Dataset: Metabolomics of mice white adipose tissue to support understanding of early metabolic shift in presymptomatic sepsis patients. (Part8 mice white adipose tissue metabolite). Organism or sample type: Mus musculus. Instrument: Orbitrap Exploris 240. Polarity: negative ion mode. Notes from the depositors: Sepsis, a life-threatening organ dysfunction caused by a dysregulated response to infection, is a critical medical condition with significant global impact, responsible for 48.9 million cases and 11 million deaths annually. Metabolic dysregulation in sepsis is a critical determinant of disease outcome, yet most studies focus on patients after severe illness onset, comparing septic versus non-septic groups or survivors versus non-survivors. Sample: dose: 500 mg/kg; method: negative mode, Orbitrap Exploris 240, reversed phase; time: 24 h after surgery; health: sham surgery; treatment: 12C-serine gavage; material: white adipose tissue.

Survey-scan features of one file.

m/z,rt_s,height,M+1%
271.166,440,4.1e4,-
329.990,440,3.0e4,-
134.047,440,2.9e4,-
145.087,441,7.8e4,-
205.035,442,2.7e4,-
415.954,442,6.7e4,-
690.694,442,3.2e4,-
475.780,442,2.7e4,-
357.197,443,1.2e5,-
336.187,443,1.1e5,-
240.855,443,3.0e4,-
255.062,444,9.2e4,-
371.255,444,3.6e4,-
241.039,444,5.8e4,-
377.929,444,4.9e4,-
287.198,445,1.2e5,-
152.978,446,5.1e4,-
598.779,446,2.7e4,-
766.695,446,2.9e4,-
131.944,446,2.8e4,-
452.849,446,2.7e4,-
384.861,448,7.2e4,-
313.112,448,3.1e4,-
395.903,448,4.3e4,-
405.925,448,2.9e4,-
660.824,448,2.7e4,-
152.035,449,4.5e4,-
165.979,450,1.3e5,-
225.113,450,3.2e4,-
84.991,450,2.7e4,-
185.118,452,8.2e4,-
101.981,452,6.4e4,-
188.951,453,1.1e5,-
190.949,453,7.1e4,-
144.962,454,7.6e4,-
294.065,454,7.0e4,-
395.893,454,3.1e4,-
102.934,454,5.6e4,-
417.213,454,4.9e4,-
214.926,455,2.7e4,-
134.987,456,1.4e5,-
152.035,456,9.3e4,-
530.792,456,4.5e4,-
403.849,457,4.4e4,-
690.694,457,3.0e4,-
860.677,457,2.9e4,-
102.933,458,6.0e4,-
130.984,458,3.1e4,-
538.826,458,2.9e4,-
221.082,459,6.4e4,-
399.977,459,4.2e4,-
744.783,459,3.1e4,-
380.922,459,2.9e4,-
263.866,459,2.9e4,-
507.876,459,2.8e4,-
624.708,460,4.2e4,-
690.750,460,3.2e4,-
241.145,460,2.9e4,-
265.148,460,3.2e4,-
179.903,460,2.9e4,-
431.229,461,9.9e4,-
219.951,461,7.0e4,-
102.934,461,6.4e4,-
200.859,461,4.3e4,-
83.931,461,4.3e4,-
133.907,462,9.4e4,-
329.086,462,8.0e4,-
362.941,462,5.2e4,-
158.939,462,3.9e4,-
131.944,462,3.2e4,-
121.913,462,2.7e4,-
608.735,463,3.5e4,-
174.926,463,3.4e4,-
173.118,464,5.1e4,-
126.905,464,3.5e4,-
483.792,464,3.3e4,-
314.848,464,3.1e4,-
488.778,464,3.1e4,-
426.952,464,7.7e4,-
489.973,464,5.0e4,-
141.936,464,4.1e4,-
602.765,464,3.1e4,-
281.027,465,1.3e5,-
676.797,465,9.2e4,-
249.113,465,5.4e4,-
440.042,465,5.2e4,-
392.894,465,3.7e4,-
678.797,465,3.5e4,-
442.167,465,3.4e4,-
480.793,465,3.4e4,-
416.207,466,9.1e4,-
211.134,466,4.1e4,-
202.929,466,2.9e4,-
327.218,466,4.8e4,-
189.940,466,2.7e4,-
223.901,467,8.5e4,-
617.768,467,3.5e4,-
127.942,467,3.4e4,-
305.870,467,2.6e4,-
219.950,467,8.0e4,-
253.145,467,7.6e4,-
147.947,467,3.5e4,-
327.164,467,3.4e4,-
321.872,467,3.3e4,-
475.834,467,2.9e4,-
598.779,468,3.5e4,-
171.879,468,2.7e4,-
458.862,469,4.0e4,-
573.788,469,3.3e4,-
256.921,469,3.3e4,-
480.774,469,3.1e4,-
385.164,469,2.8e4,-
754.740,469,6.6e4,-
477.779,469,3.5e4,-
538.826,469,3.5e4,-
318.872,469,3.3e4,-
591.762,469,3.2e4,-
822.728,469,2.8e4,-
371.958,470,1.4e5,-
355.029,470,1.3e5,-
400.973,470,1.2e5,-
365.922,470,1.2e5,-
427.989,470,1.1e5,-
447.980,470,8.4e4,-
102.934,470,7.7e4,-
484.915,470,7.4e4,-
239.060,470,4.8e4,-
744.784,470,3.4e4,-
171.947,470,3.1e4,-
121.905,471,5.4e4,-
384.935,471,5.3e4,-
358.841,471,4.7e4,-
793.690,471,3.8e4,-
174.926,471,3.8e4,-
494.816,471,3.2e4,-
171.886,471,3.1e4,-
330.827,471,3.3e4,-
229.145,472,1.2e5,-
686.752,472,9.8e4,-
315.229,472,6.0e4,-
203.074,472,4.0e4,-
312.172,472,3.6e4,-
657.749,472,3.6e4,-
778.711,472,3.1e4,-
478.777,473,5.5e4,-
666.841,473,3.6e4,-
209.919,473,3.5e4,-
390.871,473,3.1e4,-
223.901,473,7.9e4,-
315.181,474,8.3e4,-
622.707,474,7.0e4,-
756.740,474,3.7e4,-
608.735,474,3.4e4,-
221.940,474,2.9e4,-
102.934,475,7.7e4,-
766.696,475,4.2e4,-
576.862,475,3.9e4,-
660.824,475,3.4e4,-
75.009,475,2.9e4,-
462.878,475,1.0e5,-
601.762,475,7.1e4,42
530.867,475,5.8e4,-
341.179,475,5.3e4,-
393.894,475,5.1e4,-
88.933,475,4.7e4,-
687.754,475,3.4e4,-
436.132,476,4.1e4,-
248.922,476,3.0e4,-
396.891,477,9.5e4,-
130.936,477,9.0e4,-
212.911,477,8.5e4,-
556.764,477,6.0e4,-
212.921,477,4.9e4,-
106.944,477,4.8e4,-
127.942,477,4.8e4,-
556.817,477,4.6e4,-
241.914,477,4.6e4,-
160.976,477,3.5e4,-
398.887,477,3.4e4,-
407.879,477,3.3e4,-
414.851,477,3.2e4,-
114.949,477,3.1e4,-
181.907,477,3.1e4,-
325.907,477,3.4e4,-
611.718,477,3.1e4,-
690.694,477,3.1e4,-
223.134,478,1.1e5,-
102.934,478,8.1e4,-
207.968,478,5.3e4,-
860.678,478,4.0e4,-
147.939,478,4.0e4,-
482.790,479,1.2e5,27
418.041,479,1.1e5,-
239.067,479,9.2e4,-
211.134,479,6.1e4,-
420.038,479,5.9e4,-
519.779,479,3.7e4,-
214.926,479,3.6e4,-
748.725,479,3.5e4,-
89.005,479,3.2e4,-
608.809,479,1.3e5,-
180.067,479,7.6e4,-
190.888,479,6.3e4,-
616.769,479,3.7e4,-
347.841,479,3.0e4,-
87.925,479,2.8e4,-
435.206,480,8.7e4,-
524.775,480,5.4e4,-
283.856,480,4.0e4,-
174.865,480,3.9e4,-
121.923,480,3.9e4,-
182.902,480,3.2e4,-
340.854,481,1.1e5,-
416.077,481,4.6e4,-
654.805,481,3.3e4,-
149.003,481,2.9e4,-
195.139,481,7.9e4,-
474.781,481,4.0e4,-
221.842,481,3.0e4,-
687.755,481,2.7e4,-
130.984,481,2.7e4,-
473.836,482,8.8e4,-
402.867,482,4.1e4,-
83.931,482,3.4e4,-
147.942,482,3.3e4,-
302.874,482,2.9e4,-
174.951,482,2.7e4,-
488.808,482,2.6e4,-
473.996,483,1.1e5,-
463.967,483,5.9e4,-
186.934,483,4.0e4,-
346.863,483,3.8e4,-
136.984,483,3.5e4,-
496.790,483,3.5e4,-
477.779,483,3.2e4,-
194.082,483,9.5e4,-
219.951,483,7.2e4,-
215.862,483,2.9e4,-
340.203,483,2.7e4,-
275.906,484,7.9e4,-
119.033,484,3.8e4,-
216.870,484,2.9e4,-
294.880,485,4.3e4,-
669.749,485,4.2e4,-
386.860,485,3.5e4,-
263.866,485,3.5e4,-
355.850,485,3.0e4,-
411.881,485,6.8e4,-
492.195,485,3.7e4,-
446.832,485,3.5e4,-
339.858,485,3.0e4,-
502.224,485,2.8e4,-
474.192,485,2.7e4,-
601.324,486,8.5e4,-
102.934,486,7.4e4,-
260.917,486,4.6e4,-
233.890,486,3.4e4,-
482.166,486,2.9e4,-
620.764,487,1.2e5,-
487.994,487,5.0e4,-
294.869,487,4.9e4,-
105.017,487,3.3e4,-
186.114,487,2.9e4,-
227.165,487,1.3e5,-
382.012,487,1.1e5,-
362.049,487,1.0e5,-
369.986,487,9.2e4,-
394.085,487,8.6e4,-
346.054,487,7.5e4,-
439.888,487,5.8e4,-
371.983,487,5.5e4,-
336.007,487,5.4e4,-
404.114,487,5.3e4,-
793.691,487,4.5e4,-
212.921,487,4.1e4,-
402.851,487,2.9e4,-
216.883,488,8.0e4,-
336.025,488,7.3e4,-
349.903,488,4.7e4,-
141.913,488,4.5e4,-
159.008,488,3.2e4,-
457.312,488,1.2e5,-
556.229,488,6.3e4,-
244.884,488,2.9e4,-
488.779,488,2.8e4,-
102.933,489,7.2e4,-
525.808,489,6.1e4,-
610.810,489,5.9e4,-
724.703,489,5.2e4,-
288.936,489,2.8e4,-
328.827,490,1.3e5,-
223.901,490,9.4e4,-
471.837,490,7.3e4,-
325.833,490,6.8e4,-
205.883,490,5.5e4,-
276.874,490,5.4e4,-
816.709,490,3.3e4,-
455.787,490,3.2e4,-
126.905,490,3.1e4,-
608.736,490,3.0e4,-
240.855,490,2.7e4,-
548.798,490,5.4e4,-
690.750,490,4.3e4,-
452.923,490,4.2e4,-
517.779,490,3.8e4,-
481.793,490,3.4e4,-
218.952,490,2.7e4,-
330.899,490,2.7e4,-
375.843,491,5.8e4,-
619.767,491,5.1e4,-
544.818,491,4.2e4,-
187.098,491,3.7e4,-
158.939,491,2.9e4,-
670.780,492,8.0e4,-
324.908,492,3.7e4,-
223.951,492,3.5e4,-
174.952,492,2.8e4,-
488.829,492,7.5e4,-
295.137,492,4.0e4,-
156.895,492,3.6e4,-
312.172,492,3.2e4,-
186.934,492,3.1e4,-
330.827,492,3.0e4,-
371.901,493,9.4e4,-
219.950,493,7.7e4,-
526.851,493,5.9e4,-
178.904,493,4.3e4,-
160.977,493,4.0e4,-
630.764,493,2.8e4,-
344.864,493,2.7e4,-
260.902,493,2.6e4,-
102.934,494,7.9e4,-
302.912,494,5.8e4,-
242.082,494,5.2e4,-
348.839,494,4.6e4,-
541.824,494,4.4e4,-
778.710,494,3.0e4,-
451.809,494,2.9e4,-
128.871,494,2.6e4,-
222.950,494,7.9e4,-
271.893,494,7.5e4,-
165.933,494,4.9e4,-
507.876,494,3.5e4,-
320.833,494,3.5e4,-
314.848,494,3.3e4,-
437.222,494,3.3e4,-
89.941,494,3.3e4,-
216.870,495,3.7e4,-
176.949,495,3.7e4,-
166.994,495,2.9e4,-
186.904,496,1.1e5,-
98.939,496,1.1e5,-
310.931,496,8.7e4,-
200.859,496,6.0e4,-
498.785,496,3.7e4,-
165.894,496,3.6e4,-
171.947,496,3.5e4,-
131.944,496,3.5e4,-
174.926,496,3.5e4,-
203.074,496,2.9e4,-
91.912,496,1.4e5,-
163.847,496,1.2e5,-
209.834,496,1.1e5,-
173.909,496,8.9e4,-
446.906,496,6.1e4,-
508.874,496,5.0e4,-
187.873,496,3.9e4,-
398.887,496,3.6e4,-
519.779,496,3.0e4,-
525.989,497,1.3e5,-
470.838,497,8.3e4,-
437.943,497,6.7e4,-
573.789,497,3.8e4,-
790.696,497,3.8e4,-
474.991,497,3.7e4,-
594.838,497,3.2e4,-
158.939,497,3.2e4,-
172.894,498,5.6e4,-
446.161,498,4.9e4,-
93.909,498,4.5e4,-
617.768,498,4.4e4,-
127.942,498,4.2e4,-
357.922,498,3.1e4,-
318.872,498,3.1e4,-
299.825,498,3.1e4,-
766.695,498,3.0e4,-
223.900,498,8.8e4,-
257.176,498,6.5e4,-
209.919,498,5.1e4,-
514.894,498,4.8e4,-
104.929,498,3.8e4,-
126.905,498,3.5e4,-
275.880,498,3.1e4,-
117.000,498,3.0e4,-
462.805,499,9.3e4,-
476.831,499,5.8e4,-
206.855,499,4.9e4,-
738.767,499,4.3e4,-
101.981,499,3.8e4,-
744.784,499,3.3e4,-
